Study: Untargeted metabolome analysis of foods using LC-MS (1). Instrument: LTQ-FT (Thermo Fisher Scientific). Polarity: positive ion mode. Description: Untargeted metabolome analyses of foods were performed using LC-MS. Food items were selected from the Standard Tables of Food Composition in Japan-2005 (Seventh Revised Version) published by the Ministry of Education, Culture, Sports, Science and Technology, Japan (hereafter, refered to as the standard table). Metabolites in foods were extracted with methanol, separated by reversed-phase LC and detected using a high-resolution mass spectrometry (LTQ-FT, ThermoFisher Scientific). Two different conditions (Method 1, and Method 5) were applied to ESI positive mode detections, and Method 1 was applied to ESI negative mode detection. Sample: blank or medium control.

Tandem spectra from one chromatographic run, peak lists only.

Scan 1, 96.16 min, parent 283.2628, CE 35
+++ (above 50% of base peak) at m/z 265.1710,247.2041.
+ (below 15%) at m/z 135.0723,149.1179,165.1419,106.9768,100.9894,163.0610,177.0555,121.0106,94.9577,96.9552,191.1065,123.0987,239.1454,115.0169,225.2032,136.9843.

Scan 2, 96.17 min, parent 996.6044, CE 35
+++ (above 50% of base peak) at m/z 980.2874,876.3005.
++ (15-50%) at m/z 352.8640,980.9391,950.5571,310.1825,444.7180,477.2664,697.2397,567.6833.
+ (below 15%) at m/z 788.4368,771.0906,787.6300,478.1697,785.4366,309.3770,597.4996,355.2715.

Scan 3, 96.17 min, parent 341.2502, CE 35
+++ (above 50% of base peak) at m/z 323.3843.
+ (below 15%) at m/z 305.3199,143.1795,228.9081,299.3703,168.9480,144.9263,294.8197,133.1758,313.3491,131.0541,310.3815,211.0191,146.9679,285.2782,159.1192,184.7932,253.1073.

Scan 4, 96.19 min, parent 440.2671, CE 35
+++ (above 50% of base peak) at m/z 422.2771.
++ (15-50%) at m/z 353.2682,332.1681,351.0082,137.0560,209.1035.
+ (below 15%) at m/z 369.3430,370.1834,357.0322,169.1127.

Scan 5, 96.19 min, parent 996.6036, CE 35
+++ (above 50% of base peak) at m/z 980.6208,979.9557,876.5214.
++ (15-50%) at m/z 477.2554,875.4785,656.3364,787.5352,478.2343,357.2524.
+ (below 15%) at m/z 935.4601,550.4528,520.3000,504.8441,551.1366,892.2777,684.6609,328.9572,415.7892.

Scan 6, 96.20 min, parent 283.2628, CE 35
+++ (above 50% of base peak) at m/z 265.1955,247.2646.
++ (15-50%) at m/z 135.0880,120.9518,225.1421.
+ (below 15%) at m/z 149.0485,191.1465,241.0897,165.2055,94.9567,185.0856,110.8423,162.9989,101.0059,155.1659,107.0114,167.1725,169.1610.

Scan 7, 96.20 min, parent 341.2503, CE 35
+++ (above 50% of base peak) at m/z 323.3281.
+ (below 15%) at m/z 142.9823,211.1447,169.1045,154.9293,183.1574,247.3079,295.2786,287.2796,121.0047,159.0410,186.9733,117.0685,204.9558,200.0509,188.9358,157.0385.

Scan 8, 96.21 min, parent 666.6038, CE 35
+++ (above 50% of base peak) at m/z 648.6772,606.4556.
++ (15-50%) at m/z 630.4737,619.9715,356.3875,600.9805,328.1844.
+ (below 15%) at m/z 649.7480,354.9789,224.8343,558.0634,572.5750.

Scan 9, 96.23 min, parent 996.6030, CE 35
+++ (above 50% of base peak) at m/z 979.7942,980.4327,876.2869.
++ (15-50%) at m/z 478.2004,741.2875,936.5804,875.3015.
+ (below 15%) at m/z 375.3820,357.1965,677.0297,375.9987,760.4518,596.2991,353.0887,784.9849,311.0117,459.4198,354.2146.

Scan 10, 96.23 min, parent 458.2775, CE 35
+++ (above 50% of base peak) at m/z 441.2724,440.1792.
+ (below 15%) at m/z 429.2241,337.2286,353.7181,423.0283,384.1775,258.9832,263.2650,207.1664,173.1109,426.7363,330.2778,412.8565,388.2368,313.1516,135.0381,309.1616.

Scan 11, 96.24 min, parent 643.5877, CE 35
+++ (above 50% of base peak) at m/z 625.2628.
++ (15-50%) at m/z 608.5488,335.3635,458.5312,267.2470,355.9833.
+ (below 15%) at m/z 326.2298,492.4770,374.0870,597.6439,408.1416.

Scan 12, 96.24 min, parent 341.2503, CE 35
+++ (above 50% of base peak) at m/z 323.2634.
+ (below 15%) at m/z 247.1769,169.0352,210.9954,299.7823,109.0370,173.0936,163.0056,121.0314,195.0888,150.9473,305.2168,287.3331,161.0136,187.1589,189.0454,295.2598,137.0380.

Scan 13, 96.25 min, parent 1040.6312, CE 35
+++ (above 50% of base peak) at m/z 1023.4148.
++ (15-50%) at m/z 1024.0903,1024.7913,920.3516,478.1954,919.2361,995.2920.
+ (below 15%) at m/z 980.0685,593.5015,327.1087,487.1954,477.3633,419.2356,330.3595,681.4529,461.8954,815.6367,508.5879.

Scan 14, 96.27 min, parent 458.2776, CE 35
+++ (above 50% of base peak) at m/z 441.2379,440.0649.
++ (15-50%) at m/z 427.2929.
+ (below 15%) at m/z 216.9755,225.0283,347.4022,409.4604,322.8318,372.1638,177.0492,199.1515,263.3011,225.8799,345.3532,172.8259,133.0093,339.3935,138.9052.

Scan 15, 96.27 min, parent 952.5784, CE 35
+++ (above 50% of base peak) at m/z 935.3300.
++ (15-50%) at m/z 477.1519,831.4720,431.2017,740.6958,787.1974.
+ (below 15%) at m/z 461.0278,265.1283,401.1946,583.3461,936.3183,564.7543,489.3730,653.0539,865.1047,681.2105,890.9664,313.2383.

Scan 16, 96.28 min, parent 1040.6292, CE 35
+++ (above 50% of base peak) at m/z 1023.7037,1024.5310,671.1303.
++ (15-50%) at m/z 565.4626.
+ (below 15%) at m/z 419.9882,920.5941,330.2830,477.3851,328.9366,874.0566,847.4186,964.2690,681.1156,522.0909.

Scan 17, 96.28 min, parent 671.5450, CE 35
+++ (above 50% of base peak) at m/z 653.5234.
+ (below 15%) at m/z 577.7775,265.2325,419.2373,254.3069,446.0377,586.5948,219.0825,603.6984,580.7865,630.1397,499.7378,597.3256,283.7695,604.5662,567.5242,401.4617,258.8114.

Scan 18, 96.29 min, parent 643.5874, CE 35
+++ (above 50% of base peak) at m/z 625.1839,582.5930,597.0099,492.3104,555.3275.
++ (15-50%) at m/z 552.3306,264.7147,508.4211,514.9945,524.6801,223.8842,373.9077,553.3266,506.5108,607.0007.
+ (below 15%) at m/z 370.3941,611.2855,345.0787.

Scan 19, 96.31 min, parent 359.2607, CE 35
+++ (above 50% of base peak) at m/z 341.2472.
++ (15-50%) at m/z 251.2576,265.1822.
+ (below 15%) at m/z 315.2436,323.2856,233.2086,164.9852,204.8530.

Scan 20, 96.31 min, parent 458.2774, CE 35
+++ (above 50% of base peak) at m/z 440.4346,441.3565.
++ (15-50%) at m/z 427.3108.
+ (below 15%) at m/z 387.2513,371.3229,305.1729,196.9812,413.1146,331.1550,422.3366,134.8353,339.7451,264.2990,146.9768,315.2844,316.0215,261.3276,366.4216.

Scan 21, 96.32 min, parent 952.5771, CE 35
+++ (above 50% of base peak) at m/z 935.2922.
++ (15-50%) at m/z 831.5651,477.4187.
+ (below 15%) at m/z 523.4057,828.9114,701.9007,917.6451,417.1416,431.0735,373.0334,727.5014,891.2857,329.7665,309.0448,700.4371,315.2340,567.1214,933.7151.

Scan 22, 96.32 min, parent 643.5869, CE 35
+++ (above 50% of base peak) at m/z 335.2195.
++ (15-50%) at m/z 597.4910,513.8884,591.2156,237.1794,447.3023,625.3892,590.1534,374.3057,280.1880,334.2906,626.3007,415.1992,567.2991.
+ (below 15%) at m/z 612.5662,521.1071,571.5648,194.9904.

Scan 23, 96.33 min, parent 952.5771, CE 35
+++ (above 50% of base peak) at m/z 936.5310,935.7191.
++ (15-50%) at m/z 831.5636,478.3768,432.3358,934.8664,521.8466,756.8813.
+ (below 15%) at m/z 329.0776,832.4606,640.5778,477.2399,891.2705,543.3313,728.3371,829.5509,683.1089,354.3587.

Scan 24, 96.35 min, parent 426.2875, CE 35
+++ (above 50% of base peak) at m/z 408.2585,407.4863.
++ (15-50%) at m/z 391.1725,281.2231,365.3036,396.2625,339.3673.
+ (below 15%) at m/z 245.1899,266.1688,331.3912,377.4629,372.3184,151.1628,314.2764,345.3165,367.0732,263.0835,394.3249.

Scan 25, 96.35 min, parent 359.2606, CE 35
+++ (above 50% of base peak) at m/z 341.2311.
+ (below 15%) at m/z 247.1395,273.1029,120.8976,110.9725,191.1920,170.9270,151.1628,310.3558,269.1137,107.1244.

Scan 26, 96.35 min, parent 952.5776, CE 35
+++ (above 50% of base peak) at m/z 935.5067.
++ (15-50%) at m/z 831.1351,329.2127,831.7410,477.3235.
+ (below 15%) at m/z 934.8448,683.7085,521.4427,727.3126,353.2705,431.2576,309.0738,294.9127,375.0765,523.2193,463.0319,864.7758,811.6013.

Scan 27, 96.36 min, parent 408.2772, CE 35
+++ (above 50% of base peak) at m/z 359.3866,373.1463.
++ (15-50%) at m/z 199.1450,211.0467,361.2474,355.2669,157.0171,319.0176,264.9387,337.2613,345.4101,381.1063,273.2123,127.0762,305.2187,169.0554.
+ (below 15%) at m/z 297.2031,197.1772.

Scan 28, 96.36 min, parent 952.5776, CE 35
+++ (above 50% of base peak) at m/z 936.6586,935.9952.
++ (15-50%) at m/z 832.4139,935.2568.
+ (below 15%) at m/z 330.3513,477.3033,478.2039,831.5572,329.1113,609.7352,653.4962,934.1888,397.1417,715.4260,728.2623,700.5010,848.2352,786.5383.

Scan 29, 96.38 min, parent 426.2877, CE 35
+++ (above 50% of base peak) at m/z 408.1602.
++ (15-50%) at m/z 175.0444.
+ (below 15%) at m/z 409.3816,392.4241,333.2454,300.0763,278.9782,306.0638,315.2308,339.3727,407.2211,162.8682,373.3470,396.3488.

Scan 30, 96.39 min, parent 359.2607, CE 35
+++ (above 50% of base peak) at m/z 341.2842.
++ (15-50%) at m/z 251.2348.
+ (below 15%) at m/z 265.3300,247.2385,173.0795,151.1139,323.2619,158.9657,191.2214,149.1395,303.2124,121.0620,199.0424.

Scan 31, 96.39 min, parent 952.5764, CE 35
+++ (above 50% of base peak) at m/z 935.8135,936.6509,832.4108.
++ (15-50%) at m/z 831.4742,330.3194.
+ (below 15%) at m/z 329.2025,373.4157,684.4807,727.2021,522.1089,629.2970,623.2943,742.0939,485.3509,907.5663,369.3035,420.4492,529.1749.

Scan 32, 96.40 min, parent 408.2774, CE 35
+++ (above 50% of base peak) at m/z 390.1919,323.1624,237.2032,173.8186,372.9274,217.2517,379.9391,196.9215.
++ (15-50%) at m/z 366.8211,391.0312,265.0977,188.0071,336.8894,118.9329,306.0778,204.9607,279.1804,146.8564.

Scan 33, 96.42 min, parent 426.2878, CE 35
+++ (above 50% of base peak) at m/z 408.2617.
++ (15-50%) at m/z 172.9875.
+ (below 15%) at m/z 189.1190,108.1028,263.0732,282.1145,145.9546,260.7651,249.0293,332.3995,372.7818,385.1443,168.9072,324.1498.

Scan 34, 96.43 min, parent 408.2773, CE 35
+++ (above 50% of base peak) at m/z 389.8339,390.6827.
++ (15-50%) at m/z 331.0760,359.2215,341.3794,118.9983,373.3880,323.3674,337.0488,259.1347,135.1381,372.6697.
+ (below 15%) at m/z 283.2462,388.1015,233.2490,127.1360,168.9070,120.0440.

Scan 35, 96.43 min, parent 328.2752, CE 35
+++ (above 50% of base peak) at m/z 310.2294.
+ (below 15%) at m/z 279.2563,297.0923,228.1363,292.2841,282.2366,250.0237,214.0944,311.1094,200.1404,128.9905,158.0600,213.1507,183.1512,252.0163,145.1093,300.1930,184.1868.

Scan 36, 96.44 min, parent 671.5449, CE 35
+++ (above 50% of base peak) at m/z 653.5456.
++ (15-50%) at m/z 311.3846,419.3366,524.6923.
+ (below 15%) at m/z 622.1810,640.5109,548.9501,418.3021,457.1928,329.1902,373.0644,196.8575,565.7374,591.3457,417.3589.

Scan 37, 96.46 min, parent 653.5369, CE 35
+++ (above 50% of base peak) at m/z 635.7488.
++ (15-50%) at m/z 635.0773.
+ (below 15%) at m/z 401.3845,425.2952,471.4202,593.4209,315.3080,573.9761,328.3545,387.2862,442.0883,400.3785,611.6678,389.1785,599.4480,371.1467,443.5165,637.4389.

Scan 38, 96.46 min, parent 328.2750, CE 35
+++ (above 50% of base peak) at m/z 310.2060.
+ (below 15%) at m/z 297.2821,249.8441,228.0149,214.1596,279.1120,218.0005,136.8752,129.8429,115.9809,233.2306,155.1493,283.3161,268.2388,165.1185,242.1673,129.0391.

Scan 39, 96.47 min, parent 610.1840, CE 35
+++ (above 50% of base peak) at m/z 355.0550.
++ (15-50%) at m/z 591.4334.
+ (below 15%) at m/z 267.0186,281.2029,592.4119,576.7449,489.0140,313.0775,200.9448,547.3937,574.1095,531.2861,278.8180,418.9048,491.8841,205.1233,593.3718,221.0543.

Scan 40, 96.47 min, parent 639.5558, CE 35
+++ (above 50% of base peak) at m/z 621.6501.
++ (15-50%) at m/z 389.4110,611.2645.
+ (below 15%) at m/z 615.4223,199.0785,477.3916,459.2360,407.3815,327.1415,421.3633,309.2924,554.9532,563.2425,371.1954,553.0089,491.6543,595.4620,311.1739.

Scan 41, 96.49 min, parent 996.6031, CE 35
+++ (above 50% of base peak) at m/z 979.3848.
++ (15-50%) at m/z 875.3333,329.2612.
+ (below 15%) at m/z 477.1793,823.6492,743.4339,771.6364,636.9463,431.2937,373.1455,696.9968,769.3575,891.4299,829.2366,699.3803,315.3925,725.2596,831.3553.

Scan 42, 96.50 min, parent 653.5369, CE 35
+++ (above 50% of base peak) at m/z 635.6138.
+ (below 15%) at m/z 383.4341,387.3210,599.6561,401.4709,399.2422,389.3527,593.5007,611.2925,612.4232,471.5746,406.9858,403.4040,425.4974,386.0487,410.7887,308.9481,429.7275.

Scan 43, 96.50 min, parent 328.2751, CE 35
+++ (above 50% of base peak) at m/z 310.2306.
+ (below 15%) at m/z 311.1456,297.2124,250.2856,292.0912,268.2070,147.0211,228.0430,140.9757,154.8813,213.0715,226.9484,188.9585,239.2125,143.0462,198.9744,123.1610,142.1029.

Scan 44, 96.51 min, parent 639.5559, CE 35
+++ (above 50% of base peak) at m/z 611.4947,621.5803,406.6747,387.2899.
++ (15-50%) at m/z 371.3903,389.0620,355.2663,375.3691,595.2418,389.6697,577.6811,590.4895,373.3666,351.1111,615.2903.
+ (below 15%) at m/z 557.5645,622.8087,615.8907.

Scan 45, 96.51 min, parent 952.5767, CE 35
+++ (above 50% of base peak) at m/z 937.4153.
++ (15-50%) at m/z 936.2238,833.3320,832.4002.
+ (below 15%) at m/z 788.3345,550.3100,831.1670,352.9102,516.3260,698.5275,546.7359,479.6767,478.3281,477.4529,329.2410,745.1612,471.7496,416.6966.

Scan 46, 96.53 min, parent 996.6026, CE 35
+++ (above 50% of base peak) at m/z 979.3556.
++ (15-50%) at m/z 875.1771.
+ (below 15%) at m/z 329.0730,477.2698,567.2365,935.2260,741.1810,743.0331,397.0291,787.1533,507.4242,523.2115,505.3465,353.0220,956.5228,802.7350,419.2247,715.5566.

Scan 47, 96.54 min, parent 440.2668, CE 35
+++ (above 50% of base peak) at m/z 422.4342,421.8333,423.3121.
++ (15-50%) at m/z 390.9980,387.1129,276.9723,382.0421,339.1861,346.0710,204.9397,295.2584,139.1627,373.0991,340.3373,393.1423.
+ (below 15%) at m/z 366.1230,283.3216,351.4213.

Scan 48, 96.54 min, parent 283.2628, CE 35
+++ (above 50% of base peak) at m/z 265.1909,247.2189.
++ (15-50%) at m/z 225.0206,149.1509.
+ (below 15%) at m/z 151.0069,124.8589,162.9598,108.9350,136.9492,191.1958,121.0806,132.9793,122.9870,100.9163,115.0539,213.1144,164.9804,182.9776.

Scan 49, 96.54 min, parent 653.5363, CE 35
+++ (above 50% of base peak) at m/z 635.6686.
++ (15-50%) at m/z 401.4075.
+ (below 15%) at m/z 443.6616,403.3203,265.2494,471.5245,387.0590,383.2879,611.4647,630.8046,314.9952,599.8659,233.2470,319.0744,331.0890,570.1585,425.2466,523.6829.

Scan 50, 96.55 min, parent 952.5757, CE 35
+++ (above 50% of base peak) at m/z 937.1830.
++ (15-50%) at m/z 936.2598,478.3947,313.2533,805.3493.
+ (below 15%) at m/z 611.1605,831.3017,833.5866,761.3102,399.2182,760.3737,832.5120,477.7303,789.1056,745.2559,440.9938,937.7885,488.8474.

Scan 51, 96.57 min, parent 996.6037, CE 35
+++ (above 50% of base peak) at m/z 979.2271.
++ (15-50%) at m/z 875.3986,353.3669.
+ (below 15%) at m/z 477.0382,979.8662,872.8514,433.3101,542.6190,771.3290,329.0092,564.8567,417.1721,611.3826,549.5128,474.8156,357.3407,273.8715,916.8951.

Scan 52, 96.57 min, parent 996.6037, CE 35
+++ (above 50% of base peak) at m/z 980.2781.
++ (15-50%) at m/z 876.4653,875.2512,979.3291,478.3902.
+ (below 15%) at m/z 374.4138,697.3489,520.9653,760.3740,523.9884,568.0265,277.1096,330.6631,936.5844,420.2488,441.4289,405.4893,832.1250.

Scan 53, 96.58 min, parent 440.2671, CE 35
+++ (above 50% of base peak) at m/z 422.2191,404.9644.
++ (15-50%) at m/z 404.0421,254.8246,387.0910,297.1244,353.3357.
+ (below 15%) at m/z 146.9257,273.1717,342.9320,245.1618,312.2358,408.2725,366.9565,203.0948,394.1533,265.0734,220.7459.

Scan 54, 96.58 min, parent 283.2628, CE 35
+++ (above 50% of base peak) at m/z 265.1477,247.1906.
++ (15-50%) at m/z 225.2019,134.9908.
+ (below 15%) at m/z 149.1043,163.1571,121.1371,109.0797,111.0712,211.1526,100.9391,169.1350,122.8545,142.8992,182.9276,233.2587,137.0411,97.0551.

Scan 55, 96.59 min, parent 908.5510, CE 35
+++ (above 50% of base peak) at m/z 891.3641.
++ (15-50%) at m/z 787.2113,477.0854.
+ (below 15%) at m/z 683.1982,507.3015,329.2800,415.2494,743.2449,401.1394,847.0490,523.1254,609.4147,309.1580,520.9384,655.0707,787.8263,445.1088,419.0002.

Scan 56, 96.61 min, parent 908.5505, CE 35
+++ (above 50% of base peak) at m/z 891.3362,787.2704.
+ (below 15%) at m/z 683.1825,477.2313,639.4296,697.4848,329.2745,399.1511,803.5566,479.0052,743.2106,463.3158,461.1012,611.0108,519.2960,313.1426,699.1418,847.5298.

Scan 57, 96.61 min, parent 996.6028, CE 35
+++ (above 50% of base peak) at m/z 980.3342.
++ (15-50%) at m/z 979.2805,876.0031.
+ (below 15%) at m/z 876.6444,329.1727,478.3502,936.2687,891.3136,728.4897,797.2029,892.5729,397.0677,548.4980,710.1329,521.9832,771.4785,699.1542,847.3427.

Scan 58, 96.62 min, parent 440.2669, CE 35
+++ (above 50% of base peak) at m/z 422.3969.
++ (15-50%) at m/z 269.2651,353.4385,209.2332,239.0169.
+ (below 15%) at m/z 423.8941,423.1538,404.9055,170.9858,319.1942,386.7813,175.1480,207.0575,311.2860,394.4143,314.3025,421.2610,300.0376.

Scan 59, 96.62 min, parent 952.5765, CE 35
+++ (above 50% of base peak) at m/z 937.3862,936.4001.
++ (15-50%) at m/z 833.3367,330.1692,831.8212.
+ (below 15%) at m/z 446.9891,496.7104,569.2408,692.5595,804.8934,397.4774,700.4557,610.2637,507.1187,766.5956,652.1290,328.2495,779.4230.

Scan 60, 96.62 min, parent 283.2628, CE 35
+++ (above 50% of base peak) at m/z 265.2432,247.2013.
++ (15-50%) at m/z 135.0619.
+ (below 15%) at m/z 149.0206,239.2764,225.0578,109.0489,190.9865,121.0614,176.9880,95.0125,151.1768,196.8430,163.0847,204.9901,96.9742,100.9657,114.9450.

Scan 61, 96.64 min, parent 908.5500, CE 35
+++ (above 50% of base peak) at m/z 891.3461.
++ (15-50%) at m/z 787.2749.
+ (below 15%) at m/z 477.1929,373.2108,329.3154,785.2296,313.0198,353.0247,327.1732,683.3310,595.6302,803.2804,756.4616,463.2930,354.8165,741.0483,655.2582,609.1716.

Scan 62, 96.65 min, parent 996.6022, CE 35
+++ (above 50% of base peak) at m/z 979.2930,980.3865,876.3792.
++ (15-50%) at m/z 875.3246,478.4037,477.2150,831.1564,355.1374,760.5179,373.1866,503.3634.
+ (below 15%) at m/z 637.9582,312.2924,880.8613,936.4060,716.1937,612.1754,609.7569.

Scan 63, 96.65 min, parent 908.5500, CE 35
+++ (above 50% of base peak) at m/z 891.4555,892.2996,787.2783.
++ (15-50%) at m/z 788.3036,329.2823.
+ (below 15%) at m/z 478.2856,821.0693,330.3649,639.0737,803.5573,567.3209,295.1319,521.1337,611.3622,401.3730,415.2895,683.1264,476.8921.

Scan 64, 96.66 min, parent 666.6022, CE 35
+++ (above 50% of base peak) at m/z 648.8223,355.1582.
++ (15-50%) at m/z 331.3175,633.9040,311.1414,241.0292,447.5360,236.2755,617.8435,579.5972.
+ (below 15%) at m/z 435.4272.

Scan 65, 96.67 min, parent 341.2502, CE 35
+++ (above 50% of base peak) at m/z 323.2696.
+ (below 15%) at m/z 211.0659,143.0308,168.9653,173.0966,287.2940,213.1051,247.2281,251.2025,299.1957,271.0547,174.9137,306.2689,313.3214,299.9039,156.9696,106.9348,245.1983.

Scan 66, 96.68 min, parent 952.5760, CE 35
+++ (above 50% of base peak) at m/z 935.3980.
++ (15-50%) at m/z 831.3451.
+ (below 15%) at m/z 477.2138,724.6187,353.3051,891.5356,470.9042,787.6546,401.0684,783.2289,415.4697,653.2126,337.2496,523.5322,503.1937,275.1986,681.6496,431.0911.

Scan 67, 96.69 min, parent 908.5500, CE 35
+++ (above 50% of base peak) at m/z 892.4048,890.9581.
++ (15-50%) at m/z 788.1681,787.2004,891.6752,329.1097,372.9863,803.6454.
+ (below 15%) at m/z 847.2659,477.2469,427.0545,653.2028,309.1524,361.1768,743.5880,699.6064,313.8422,521.1555.

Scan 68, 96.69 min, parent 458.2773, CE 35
+++ (above 50% of base peak) at m/z 441.1685,409.4628,346.4039.
++ (15-50%) at m/z 426.4755,439.4690,413.9184,430.4724,199.1567,391.1729,416.9516,366.2878,367.8580,440.2119.
+ (below 15%) at m/z 184.1270,255.1106,140.8601,319.3654,315.1499.

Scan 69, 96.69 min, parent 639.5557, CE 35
+++ (above 50% of base peak) at m/z 387.1772,389.2971,621.6038.
++ (15-50%) at m/z 404.8792,603.9294,611.6765,282.1372,430.1916,572.2324,407.3728,369.4195.
+ (below 15%) at m/z 553.6265,190.9509,361.4073,425.3089,215.1448,331.2923,204.8244.

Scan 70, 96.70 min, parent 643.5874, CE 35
+++ (above 50% of base peak) at m/z 625.4276,626.7656.
++ (15-50%) at m/z 237.0271,627.5674,302.3010,382.0289,567.2484,597.3027,308.7529,530.6158,359.0259,608.1418,483.2309.
+ (below 15%) at m/z 437.7689,343.2435,309.9715,386.1783.

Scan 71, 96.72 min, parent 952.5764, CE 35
+++ (above 50% of base peak) at m/z 935.4360.
++ (15-50%) at m/z 831.2465.
+ (below 15%) at m/z 329.2065,309.2370,477.0806,847.3049,813.1955,419.0148,697.2599,741.5781,829.0784,353.2242,484.9090,917.5113,653.4216,636.9577,567.3578,397.3600.

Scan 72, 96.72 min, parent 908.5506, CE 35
+++ (above 50% of base peak) at m/z 891.3132,892.2937,787.3167.
++ (15-50%) at m/z 788.4247,477.3099,478.3376,329.2516.
+ (below 15%) at m/z 522.0427,848.3055,397.1807,874.2033,699.1181,441.0667,770.0786,850.0820,463.3131,311.1646,418.2845.

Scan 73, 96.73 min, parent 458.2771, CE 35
+++ (above 50% of base peak) at m/z 440.1622,441.2728.
++ (15-50%) at m/z 416.9011,281.2288,427.2389,449.1885,278.2128,364.1215,158.9380.
+ (below 15%) at m/z 394.4447,422.4391,389.1648,172.9156,429.4886,428.3941,135.0142,369.3719,246.0017.

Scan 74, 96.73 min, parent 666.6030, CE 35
+++ (above 50% of base peak) at m/z 325.6695,649.6058,506.4646,648.6167,571.7889,456.2183.
++ (15-50%) at m/z 635.6193,299.0553,606.4116,383.1901,401.2595,337.3481,311.3529,352.8439,312.8233,543.9658,377.2952,317.6774.
